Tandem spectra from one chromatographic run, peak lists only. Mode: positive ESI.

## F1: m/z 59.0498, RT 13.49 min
<40.497, 158>|<41.039, 164>|<42.036, 75>|<42.068, 12>|<43.021, 48>|<43.054, 82>|<45.127, 20>|<56.920, 11>|<59.051, 999>

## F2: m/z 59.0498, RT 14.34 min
<40.495, 28>|<41.040, 45>|<42.034, 103>|<42.067, 13>|<43.036, 24>|<43.051, 16>|<43.680, 14>|<45.009, 59>|<59.050, 999>

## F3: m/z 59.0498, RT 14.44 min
<40.497, 17>|<41.038, 83>|<41.066, 14>|<42.034, 126>|<42.070, 19>|<43.019, 18>|<43.061, 38>|<48.556, 13>|<59.050, 999>

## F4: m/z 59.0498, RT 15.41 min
<40.494, 207>|<40.551, 11>|<40.677, 11>|<41.038, 173>|<43.022, 76>|<43.058, 32>|<59.050, 999>

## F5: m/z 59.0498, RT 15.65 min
<40.496, 88>|<40.535, 12>|<41.036, 130>|<41.278, 15>|<42.035, 141>|<43.056, 33>|<43.207, 14>|<43.464, 11>|<43.557, 13>|<50.596, 10>|<59.049, 999>

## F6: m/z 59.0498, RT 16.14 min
<41.039, 133>|<42.031, 31>|<42.050, 9>|<42.508, 34>|<43.016, 51>|<59.050, 999>

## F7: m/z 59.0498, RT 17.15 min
<40.028, 80>|<40.495, 138>|<41.039, 186>|<41.088, 16>|<43.066, 24>|<59.051, 999>

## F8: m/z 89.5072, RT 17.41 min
<42.035, 242>|<48.053, 125>|<49.003, 999>|<49.986, 122>|<50.038, 30>|<50.990, 198>|<55.933, 75>|<56.960, 161>|<58.963, 49>|<60.955, 52>|<62.888, 49>|<68.952, 48>|<68.994, 946>|<69.031, 109>|<69.068, 33>|<73.059, 45>|<74.015, 30>|<77.038, 77>|<81.934, 57>

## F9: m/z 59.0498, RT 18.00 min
<40.495, 381>|<40.538, 12>|<41.038, 68>|<42.034, 71>|<42.058, 20>|<43.022, 20>|<43.045, 12>|<55.156, 12>|<59.051, 999>

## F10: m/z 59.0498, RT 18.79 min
<40.495, 98>|<40.523, 26>|<40.552, 13>|<41.039, 125>|<41.155, 10>|<41.224, 10>|<42.031, 158>|<42.070, 21>|<42.093, 13>|<43.056, 127>|<48.480, 69>|<54.016, 39>|<54.046, 9>|<54.780, 11>|<59.050, 999>

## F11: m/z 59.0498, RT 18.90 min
<40.497, 100>|<40.552, 12>|<40.648, 16>|<41.040, 172>|<41.449, 21>|<43.015, 94>|<43.051, 45>|<43.077, 27>|<59.049, 999>

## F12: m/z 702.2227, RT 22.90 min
<121.062, 261>|<151.036, 190>|<163.036, 71>|<165.051, 999>|<165.164, 33>|<166.055, 58>|<193.046, 103>|<207.062, 58>|<225.071, 95>|<271.092, 48>|<281.062, 37>|<331.113, 21>|<345.128, 36>

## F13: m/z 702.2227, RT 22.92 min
<121.062, 302>|<151.036, 187>|<163.036, 85>|<165.051, 999>|<165.165, 32>|<166.054, 74>|<193.045, 136>|<207.062, 43>|<225.073, 83>|<271.094, 42>|<281.061, 47>|<331.111, 20>|<345.129, 38>

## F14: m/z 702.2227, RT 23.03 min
<121.064, 193>|<151.038, 210>|<163.038, 126>|<164.040, 21>|<165.053, 999>|<165.169, 30>|<166.056, 82>|<193.049, 155>|<207.064, 61>|<225.074, 104>|<263.053, 21>|<271.097, 52>|<281.063, 82>|<331.117, 26>|<345.131, 28>

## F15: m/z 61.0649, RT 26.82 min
<40.499, 109>|<40.535, 24>|<40.556, 28>|<41.040, 66>|<42.947, 66>|<43.054, 999>|<43.112, 71>|<44.013, 331>|<44.042, 38>|<51.976, 71>|<55.676, 25>

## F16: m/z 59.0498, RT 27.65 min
<40.494, 160>|<40.659, 27>|<40.711, 16>|<42.037, 41>|<43.019, 83>|<43.240, 26>|<59.049, 999>

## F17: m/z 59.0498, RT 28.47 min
<40.495, 40>|<41.037, 106>|<41.265, 10>|<43.019, 67>|<43.054, 34>|<59.049, 999>

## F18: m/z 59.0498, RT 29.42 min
<41.358, 24>|<42.035, 19>|<43.017, 111>|<44.059, 122>|<48.422, 23>|<59.050, 999>

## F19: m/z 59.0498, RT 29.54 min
<40.494, 225>|<40.553, 12>|<41.037, 54>|<42.039, 67>|<57.031, 20>|<59.049, 999>

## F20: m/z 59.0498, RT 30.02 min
<41.038, 62>|<42.038, 28>|<43.015, 112>|<43.058, 12>|<43.297, 16>|<59.049, 999>

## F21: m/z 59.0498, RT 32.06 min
<41.039, 75>|<41.564, 13>|<42.034, 110>|<42.076, 13>|<43.018, 90>|<43.057, 46>|<59.050, 999>

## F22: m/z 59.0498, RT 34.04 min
<41.136, 34>|<41.153, 39>|<42.035, 158>|<42.052, 74>|<43.054, 84>|<43.103, 25>|<43.238, 33>|<43.950, 26>|<46.676, 23>|<51.826, 23>|<59.048, 999>

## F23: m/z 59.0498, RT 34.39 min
<41.040, 143>|<42.035, 62>|<43.020, 180>|<43.051, 37>|<43.067, 33>|<44.028, 19>|<59.050, 999>

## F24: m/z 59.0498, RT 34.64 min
<41.044, 75>|<43.019, 205>|<43.056, 268>|<43.087, 47>|<43.114, 27>|<43.138, 50>|<43.428, 29>|<43.931, 29>|<44.016, 80>|<54.782, 26>|<59.051, 999>

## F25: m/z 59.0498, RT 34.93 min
<41.271, 12>|<42.034, 28>|<43.021, 102>|<43.053, 223>|<51.173, 26>|<59.049, 999>

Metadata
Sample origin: Fraxinus excelsior
Instrument: 6520 Q-TOF LC/MS (Agilent)
Extract: 80% methanol
Health: high susceptibility to ash dieback
Genotype: tree genotype F
Material: leaf
Study: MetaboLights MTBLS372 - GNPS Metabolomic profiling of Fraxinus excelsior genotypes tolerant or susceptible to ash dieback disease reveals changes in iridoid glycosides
